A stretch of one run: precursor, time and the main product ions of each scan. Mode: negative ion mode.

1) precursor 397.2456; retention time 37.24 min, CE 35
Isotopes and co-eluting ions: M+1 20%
mz <- c(213.1235, 169.1451, 183.1644, 267.0756)
intensity <- c(100, 7, 4, 3)

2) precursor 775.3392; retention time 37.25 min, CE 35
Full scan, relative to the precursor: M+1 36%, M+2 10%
mz <- c(756.3920, 757.3724, 745.6149, 731.4539, 751.2615, 744.5157, 738.2673, 730.4073, 739.3720)
intensity <- c(100, 56, 7, 6, 6, 5, 5, 5, 3)

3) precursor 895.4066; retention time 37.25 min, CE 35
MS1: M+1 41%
mz <- c(878.4958, 877.3930, 834.4229, 860.4749, 866.4930, 833.3975)
intensity <- c(100, 65, 7, 7, 4, 3)

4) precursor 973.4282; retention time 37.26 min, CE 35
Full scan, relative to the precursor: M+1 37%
mz <- c(955.3521, 731.5010, 713.4611, 858.5061, 599.4113, 840.3600, 814.4868, 928.5693)
intensity <- c(100, 18, 16, 9, 8, 7, 4, 3)

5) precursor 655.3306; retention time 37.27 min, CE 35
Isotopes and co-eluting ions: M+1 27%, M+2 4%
mz <- c(637.3763, 619.4116, 508.3715, 526.4614)
intensity <- c(100, 9, 7, 5)

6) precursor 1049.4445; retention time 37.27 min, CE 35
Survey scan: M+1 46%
mz <- c(1031.5701, 1030.9597, 987.4554, 1005.5645, 1013.5280, 737.3998, 868.5648, 1004.6107, 1012.5217, 969.3188, 617.2801, 680.7808, 919.4437, 693.3074, 542.1156)
intensity <- c(100, 24, 14, 10, 8, 7, 5, 4, 4, 4, 4, 4, 3, 3, 3)

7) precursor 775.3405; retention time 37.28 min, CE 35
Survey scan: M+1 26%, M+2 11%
mz <- c(756.3635, 757.3854, 751.1248, 731.4431, 730.4451, 745.4719, 739.3499, 744.4372, 738.3206, 759.8724, 752.6310)
intensity <- c(100, 74, 8, 8, 6, 6, 6, 6, 6, 3, 3)

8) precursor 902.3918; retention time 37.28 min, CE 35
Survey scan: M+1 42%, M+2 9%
mz <- c(884.4562, 731.4372, 883.7281, 713.4572, 787.3892, 769.3560, 599.3117, 725.4957, 885.4750, 743.5257)
intensity <- c(100, 21, 16, 16, 11, 10, 9, 5, 4, 3)

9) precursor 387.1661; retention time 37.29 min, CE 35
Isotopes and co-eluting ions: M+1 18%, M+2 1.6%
mz <- c(207.0828, 163.0770, 208.1678, 369.2013, 370.2929, 164.0552, 357.3864, 225.1175, 343.2437)
intensity <- c(100, 45, 24, 24, 12, 9, 6, 4, 4)

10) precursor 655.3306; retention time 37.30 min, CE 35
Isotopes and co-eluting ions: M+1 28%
mz <- c(637.4119, 619.3920, 508.3423, 526.4532)
intensity <- c(100, 9, 6, 4)

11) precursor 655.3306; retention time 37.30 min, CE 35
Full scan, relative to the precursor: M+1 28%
mz <- c(637.3948, 638.3570, 508.3324, 619.3795, 620.3895, 526.1945, 227.1307, 509.4127, 409.2296, 527.3918)
intensity <- c(100, 92, 9, 9, 8, 7, 6, 5, 4, 3)

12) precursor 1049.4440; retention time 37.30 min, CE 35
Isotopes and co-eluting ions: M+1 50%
mz <- c(1031.4529, 987.4390, 1013.5780, 1032.4696, 617.2361)
intensity <- c(100, 16, 8, 5, 3)

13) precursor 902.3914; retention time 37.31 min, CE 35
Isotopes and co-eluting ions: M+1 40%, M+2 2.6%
mz <- c(884.3224, 713.3797, 731.4559, 787.4009, 769.3926, 599.2808, 743.5364)
intensity <- c(100, 22, 21, 10, 10, 8, 4)

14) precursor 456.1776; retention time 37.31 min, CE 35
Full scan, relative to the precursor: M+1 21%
mz <- c(438.3318, 411.3490, 340.3551, 437.3023, 209.0781, 180.0972, 273.1634, 275.2248, 439.4093, 227.2069, 211.1184, 227.9795, 171.0407, 323.6813, 186.0883)
intensity <- c(100, 21, 18, 12, 10, 8, 7, 7, 7, 7, 6, 6, 5, 4, 3)

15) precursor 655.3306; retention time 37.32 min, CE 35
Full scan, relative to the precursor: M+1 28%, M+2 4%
mz <- c(637.3693, 638.3533, 619.3757, 508.3271, 526.3679, 227.0914, 409.3472, 620.4031)
intensity <- c(100, 43, 9, 6, 5, 5, 5, 4)

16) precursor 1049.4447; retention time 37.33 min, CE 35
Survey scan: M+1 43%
mz <- c(1031.4440, 987.4061, 1005.5178, 754.2466, 1013.4133, 1032.5052)
intensity <- c(100, 10, 5, 4, 3, 3)

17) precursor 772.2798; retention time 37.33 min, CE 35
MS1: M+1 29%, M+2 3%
mz <- c(754.3780, 753.5554, 741.4289, 727.4655, 736.3510, 570.3079, 728.6826)
intensity <- c(100, 30, 8, 7, 6, 4, 4)

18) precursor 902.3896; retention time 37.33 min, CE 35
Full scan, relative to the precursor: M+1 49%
mz <- c(884.3434, 731.4481, 713.3610, 787.4558, 769.3391, 599.4020)
intensity <- c(100, 17, 16, 11, 10, 7)

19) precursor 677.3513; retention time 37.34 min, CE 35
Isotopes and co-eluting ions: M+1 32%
mz <- c(647.3983, 659.4069, 658.3533, 632.6201, 617.4611, 629.4297, 648.4733)
intensity <- c(100, 18, 10, 4, 4, 4, 4)

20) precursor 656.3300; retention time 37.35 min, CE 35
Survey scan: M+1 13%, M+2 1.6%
mz <- c(637.3843, 638.3795, 620.3870, 619.4155, 227.1666, 409.3497, 508.3716, 526.3707, 509.4525)
intensity <- c(100, 85, 11, 9, 9, 8, 7, 7, 5)

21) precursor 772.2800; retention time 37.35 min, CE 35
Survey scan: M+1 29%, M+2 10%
mz <- c(754.3605, 753.6218, 727.5120, 736.3902, 741.7053, 553.2114, 570.3425, 692.3217, 728.5107)
intensity <- c(100, 52, 12, 9, 5, 4, 3, 3, 3)

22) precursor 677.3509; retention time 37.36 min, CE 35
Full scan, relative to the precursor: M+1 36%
mz <- c(647.4048, 659.3585, 658.4028, 632.2541, 629.4359, 654.5735, 617.5941)
intensity <- c(100, 21, 15, 7, 3, 3, 3)

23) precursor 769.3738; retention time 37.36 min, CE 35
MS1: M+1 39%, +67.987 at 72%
mz <- c(751.4197, 523.3715, 752.4358, 750.6379, 735.2817, 733.4177, 725.5381, 738.5576, 655.4750, 739.6281, 707.4072, 724.8803, 734.3085, 471.2601, 634.2986, 654.5551, 227.0986)
intensity <- c(100, 39, 38, 17, 14, 13, 12, 9, 7, 6, 6, 6, 6, 5, 5, 4, 4)

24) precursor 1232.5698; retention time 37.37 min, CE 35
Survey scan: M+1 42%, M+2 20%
mz <- c(1214.5011, 1215.4927, 1197.6316, 1196.4436, 1188.6619, 1052.5590)
intensity <- c(100, 77, 25, 23, 4, 4)

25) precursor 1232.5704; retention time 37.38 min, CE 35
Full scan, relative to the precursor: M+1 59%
mz <- c(1214.6296, 1196.4795, 1213.6689, 1170.6328, 1152.5143)
intensity <- c(100, 26, 24, 4, 3)

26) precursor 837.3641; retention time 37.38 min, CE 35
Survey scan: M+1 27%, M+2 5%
mz <- c(819.4689, 793.3407, 589.3818, 775.5016, 736.4721, 718.4506, 757.3693, 571.4388, 818.3541, 621.3715, 801.4438, 783.3008, 774.4943, 559.4624)
intensity <- c(100, 45, 40, 32, 18, 17, 13, 8, 7, 5, 5, 4, 4, 3)

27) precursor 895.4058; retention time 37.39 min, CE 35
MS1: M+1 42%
mz <- c(878.4988, 877.3923, 833.5263, 834.4110)
intensity <- c(100, 75, 5, 3)

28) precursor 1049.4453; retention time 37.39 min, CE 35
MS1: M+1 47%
mz <- c(1032.4583, 1014.4354, 1006.5162, 988.5894, 1008.4690)
intensity <- c(100, 10, 7, 7, 5)

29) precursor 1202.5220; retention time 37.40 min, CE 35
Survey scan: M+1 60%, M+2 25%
mz <- c(1185.5844, 1184.6465, 1183.8064, 1167.5370, 1166.7220, 798.4194, 555.2222, 1168.4047, 1051.9497, 948.3973, 927.5513, 1140.0316, 982.6328, 1014.5101)
intensity <- c(100, 79, 23, 14, 12, 11, 7, 6, 6, 6, 6, 4, 3, 3)

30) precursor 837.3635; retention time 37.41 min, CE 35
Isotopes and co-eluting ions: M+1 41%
mz <- c(819.4227, 793.3277, 589.3272, 775.3290, 736.4380, 718.4284, 571.3400, 818.4761, 757.3938, 801.2864, 621.3730, 545.3519, 783.3670, 745.4518)
intensity <- c(100, 41, 38, 34, 17, 15, 10, 10, 10, 8, 6, 5, 5, 3)

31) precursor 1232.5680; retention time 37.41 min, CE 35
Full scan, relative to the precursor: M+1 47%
mz <- c(1214.5784, 1196.4136, 1213.9364, 1197.5414)
intensity <- c(100, 38, 36, 5)

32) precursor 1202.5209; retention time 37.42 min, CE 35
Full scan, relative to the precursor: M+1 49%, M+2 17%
mz <- c(1185.5155, 1184.6309, 1167.4648, 927.4132, 1183.5413, 1166.5701, 798.4332, 948.4307, 1165.8766, 1158.6116, 1154.6243)
intensity <- c(100, 82, 14, 12, 8, 7, 7, 5, 5, 4, 4)

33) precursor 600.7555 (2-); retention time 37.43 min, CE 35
mz <- c(592.1034, 583.2384, 583.8857, 555.3732, 577.1058, 582.3051, 557.3661, 527.7938, 556.4169, 463.3461, 628.2889, 798.3914, 573.4926, 592.9430, 568.1084, 586.2103, 574.4754, 454.5200, 513.2147, 611.2990, 610.3174, 256.1865)
intensity <- c(100, 91, 20, 15, 14, 14, 13, 10, 10, 10, 8, 7, 7, 6, 5, 5, 5, 5, 4, 4, 4, 4)

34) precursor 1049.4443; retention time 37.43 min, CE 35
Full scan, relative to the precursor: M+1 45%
mz <- c(1032.3601, 1014.4519, 1033.0613, 1006.2690, 988.0845, 737.2747, 791.4722, 988.7695)
intensity <- c(100, 13, 13, 8, 7, 5, 3, 3)

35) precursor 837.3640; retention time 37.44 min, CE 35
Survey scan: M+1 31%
mz <- c(819.3531, 793.3806, 589.3661, 775.3391, 718.4229, 736.4706, 571.3671, 757.5218, 801.3803, 621.4308, 559.3278, 783.3162, 745.4688, 700.4376)
intensity <- c(100, 44, 42, 40, 18, 18, 11, 10, 7, 5, 4, 4, 3, 3)

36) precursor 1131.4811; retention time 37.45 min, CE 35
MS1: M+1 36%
mz <- c(1113.5146, 1095.4126, 855.4484, 612.3896, 1112.2457, 630.4561, 1096.5013, 1077.5259, 984.4862, 1114.4628)
intensity <- c(100, 16, 13, 9, 6, 5, 5, 5, 4, 4)

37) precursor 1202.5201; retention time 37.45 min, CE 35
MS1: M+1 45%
mz <- c(1185.6171, 1184.5394, 1166.5056, 1167.5928, 1183.8374, 798.5406, 927.3419, 948.0095, 555.3853)
intensity <- c(100, 74, 15, 12, 11, 6, 5, 4, 4)

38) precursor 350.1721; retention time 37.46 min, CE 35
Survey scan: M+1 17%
mz <- c(320.2731, 164.0156)
intensity <- c(100, 6)

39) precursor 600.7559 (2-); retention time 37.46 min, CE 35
mz <- c(592.0876, 583.4584, 582.6623, 463.3983, 555.4156, 557.4968, 527.7910, 556.3917, 586.0164, 628.3378, 577.0836, 798.5179, 592.9984, 574.5524, 573.4924, 454.4152, 611.3716, 927.4247, 443.9913, 610.2744)
intensity <- c(100, 79, 36, 14, 13, 9, 9, 9, 8, 8, 7, 6, 6, 5, 4, 4, 4, 3, 3, 3)

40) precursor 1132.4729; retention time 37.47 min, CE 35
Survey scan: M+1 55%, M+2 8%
mz <- c(1113.5479, 1114.4232, 1096.3990, 1095.5088, 855.4790, 612.3379, 984.5366, 1097.4795, 856.4431, 1115.5751)
intensity <- c(100, 80, 32, 18, 14, 10, 5, 4, 4, 4)

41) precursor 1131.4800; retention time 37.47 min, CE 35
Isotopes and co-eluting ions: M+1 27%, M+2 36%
mz <- c(1113.3950, 1095.4846, 1096.4153, 855.3389, 612.3279, 1114.4897, 984.6017)
intensity <- c(100, 16, 14, 13, 6, 6, 3)

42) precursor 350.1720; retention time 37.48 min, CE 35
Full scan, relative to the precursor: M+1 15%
mz <- c(320.1875, 163.9874)
intensity <- c(100, 6)

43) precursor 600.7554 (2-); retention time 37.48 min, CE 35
mz <- c(592.1315, 583.4667, 582.6626, 463.4498, 555.3950, 557.4106, 577.1816, 556.4166, 628.3330, 586.0736, 527.7609, 798.5080, 573.3683, 610.2399, 927.4189, 568.3057, 574.3416)
intensity <- c(100, 86, 34, 18, 15, 11, 9, 9, 8, 7, 7, 5, 5, 5, 4, 4, 3)

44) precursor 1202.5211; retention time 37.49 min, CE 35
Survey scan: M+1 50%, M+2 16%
mz <- c(1185.4954, 1186.4856, 1184.6406, 1167.6021, 927.5206, 1168.4244, 928.4065, 799.2877, 949.2405, 1166.5587, 611.3557, 798.4606)
intensity <- c(100, 66, 43, 17, 11, 8, 8, 7, 5, 4, 4, 3)

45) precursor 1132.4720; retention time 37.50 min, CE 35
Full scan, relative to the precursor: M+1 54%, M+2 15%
mz <- c(1113.5127, 1114.5416, 1096.4136, 1095.3846, 855.3801, 612.3208, 984.4545, 1097.5171, 856.4980, 1115.6064, 1078.4858)
intensity <- c(100, 87, 33, 17, 13, 13, 6, 6, 5, 3, 3)

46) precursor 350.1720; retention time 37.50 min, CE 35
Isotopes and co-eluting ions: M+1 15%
mz <- c(320.2048, 164.0113, 332.1351)
intensity <- c(100, 6, 3)

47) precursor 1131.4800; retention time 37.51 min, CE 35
mz <- c(1113.4299, 1095.5598, 855.4801, 1112.3795, 612.3961, 1114.3889, 1094.7626)
intensity <- c(100, 13, 13, 11, 11, 9, 4)

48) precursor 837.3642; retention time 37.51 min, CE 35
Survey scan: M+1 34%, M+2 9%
mz <- c(819.3625, 589.2949, 820.4245, 793.4026, 775.3665, 736.4376, 776.4521, 794.4716, 718.3891, 590.4222, 571.3084, 757.4165, 737.3840, 719.3660, 801.3731, 783.3683, 621.3826, 758.3796, 802.4515, 607.3871, 545.3990, 476.3732)
intensity <- c(100, 48, 48, 36, 36, 18, 18, 18, 17, 14, 10, 9, 9, 7, 6, 5, 5, 4, 4, 4, 3, 3)

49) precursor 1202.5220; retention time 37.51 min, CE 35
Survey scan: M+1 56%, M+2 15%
mz <- c(1185.4478, 1184.4883, 1186.5175, 1167.4967, 1166.5464, 927.3783, 798.3990, 1168.6099)
intensity <- c(100, 56, 24, 18, 11, 10, 7, 4)

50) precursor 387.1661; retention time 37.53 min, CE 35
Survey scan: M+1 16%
mz <- c(207.1133, 163.1682, 369.1880, 343.2665, 356.4173, 225.0459, 357.3600)
intensity <- c(100, 56, 30, 18, 9, 6, 6)

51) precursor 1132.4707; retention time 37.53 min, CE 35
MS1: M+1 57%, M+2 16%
mz <- c(1114.4264, 1113.4895, 1096.4580, 1095.4025, 855.4338, 612.4493, 1097.5162, 856.4166, 984.4390, 1078.5488, 838.2856)
intensity <- c(100, 80, 43, 11, 10, 9, 5, 5, 4, 4, 3)

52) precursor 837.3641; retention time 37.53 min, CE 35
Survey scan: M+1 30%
mz <- c(819.4310, 589.3149, 820.4443, 793.4085, 775.3771, 718.3599, 736.4205, 794.4139, 590.2972, 776.4405, 571.3498, 719.4966, 801.3994, 737.4444, 757.4019, 758.4943, 621.3414, 572.4307, 700.3480, 783.4344)
intensity <- c(100, 47, 44, 41, 36, 22, 19, 18, 18, 17, 11, 9, 9, 8, 8, 7, 6, 4, 3, 3)

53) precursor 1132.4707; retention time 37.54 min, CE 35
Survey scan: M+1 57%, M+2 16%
mz <- c(1114.4332, 1115.4294, 1096.4346, 1097.5122, 856.5104)
intensity <- c(100, 51, 35, 12, 4)

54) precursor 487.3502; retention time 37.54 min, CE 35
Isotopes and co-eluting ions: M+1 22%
mz <- c(469.3017, 341.2156, 457.3806, 443.3156, 470.3078, 243.1803, 315.1902, 197.1371, 413.3535, 372.2786, 354.2000, 356.0134, 444.3845, 209.0897, 452.4062, 370.3946, 239.2849, 389.4087, 289.0101, 275.2485, 342.1376)
intensity <- c(100, 57, 41, 23, 21, 9, 8, 8, 7, 7, 7, 6, 6, 6, 6, 4, 4, 4, 4, 3, 3)

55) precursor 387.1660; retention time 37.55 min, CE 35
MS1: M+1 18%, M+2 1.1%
mz <- c(207.1229, 163.1188, 369.3665, 343.2311, 356.3164, 368.7201, 357.3574, 225.2087)
intensity <- c(100, 55, 19, 8, 7, 7, 5, 4)

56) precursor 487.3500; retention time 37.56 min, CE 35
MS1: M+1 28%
mz <- c(469.2862, 457.3773, 340.9293, 372.4004, 443.2259, 241.1510, 400.1714, 451.4669, 452.1740, 386.4773, 390.7108, 397.4311, 413.3960, 276.9927, 281.1124, 223.0836, 166.0848, 425.3153, 470.4038, 227.1382)
intensity <- c(100, 24, 15, 11, 10, 7, 7, 7, 7, 6, 5, 5, 4, 4, 4, 3, 3, 3, 3, 3)

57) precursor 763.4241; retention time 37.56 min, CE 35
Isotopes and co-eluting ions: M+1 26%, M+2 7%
mz <- c(519.3487, 744.4620, 745.3671, 243.2337, 518.4269, 719.4978, 732.5103, 517.3401, 718.4350, 733.5172, 753.6577, 746.4053, 726.3763)
intensity <- c(100, 63, 53, 52, 22, 18, 10, 10, 8, 7, 7, 5, 4)

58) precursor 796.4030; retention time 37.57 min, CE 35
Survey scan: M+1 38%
mz <- c(452.3395, 778.4551, 549.3126, 306.2586, 752.5353, 760.4492, 779.4708, 246.1922, 403.3290, 434.3268, 566.4827, 735.4903, 531.2136, 242.1606)
intensity <- c(100, 49, 32, 15, 7, 7, 7, 5, 5, 5, 5, 4, 4, 3)

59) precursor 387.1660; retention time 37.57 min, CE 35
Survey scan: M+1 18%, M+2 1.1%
mz <- c(207.0753, 163.0826, 369.2494, 208.1618, 164.0919, 370.3084, 225.0948, 343.3417, 273.2334)
intensity <- c(100, 50, 22, 22, 10, 8, 4, 4, 4)

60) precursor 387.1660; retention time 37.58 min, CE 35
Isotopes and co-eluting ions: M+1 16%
mz <- c(207.1361, 163.0848, 369.2121, 343.1860, 356.2913, 357.2600)
intensity <- c(100, 54, 27, 7, 5, 3)

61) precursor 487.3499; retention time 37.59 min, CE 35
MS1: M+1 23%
mz <- c(469.3353, 457.3780, 358.3270, 443.3576, 341.1774, 241.2640, 226.9785, 425.1579, 451.3879, 372.4224, 399.2642, 442.7001, 456.3387, 356.1830, 373.4254, 221.1562, 357.2910, 250.1764, 243.2687, 353.2848, 470.2884, 445.2292)
intensity <- c(100, 42, 35, 21, 18, 12, 11, 10, 8, 8, 7, 6, 5, 5, 5, 4, 4, 4, 4, 4, 4, 3)

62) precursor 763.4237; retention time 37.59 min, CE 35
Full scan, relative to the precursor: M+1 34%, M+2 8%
mz <- c(519.3454, 243.1619, 745.4697, 744.4986, 719.4698, 518.3092, 517.2850, 732.5319, 718.5005, 733.5606, 753.6954)
intensity <- c(100, 53, 32, 30, 12, 11, 5, 4, 3, 3, 3)

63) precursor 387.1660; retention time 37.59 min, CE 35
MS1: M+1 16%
mz <- c(207.0552, 163.0166, 208.1304, 369.2002, 370.1937, 164.0673, 273.1732, 344.2103, 225.1724, 343.1782)
intensity <- c(100, 52, 26, 26, 12, 11, 5, 4, 3, 3)

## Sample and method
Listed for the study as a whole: food metagenome, blank sample
Acquired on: LTQ-FT (Thermo Fisher Scientific)
This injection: food: Natto; organism: food metagenome
Project: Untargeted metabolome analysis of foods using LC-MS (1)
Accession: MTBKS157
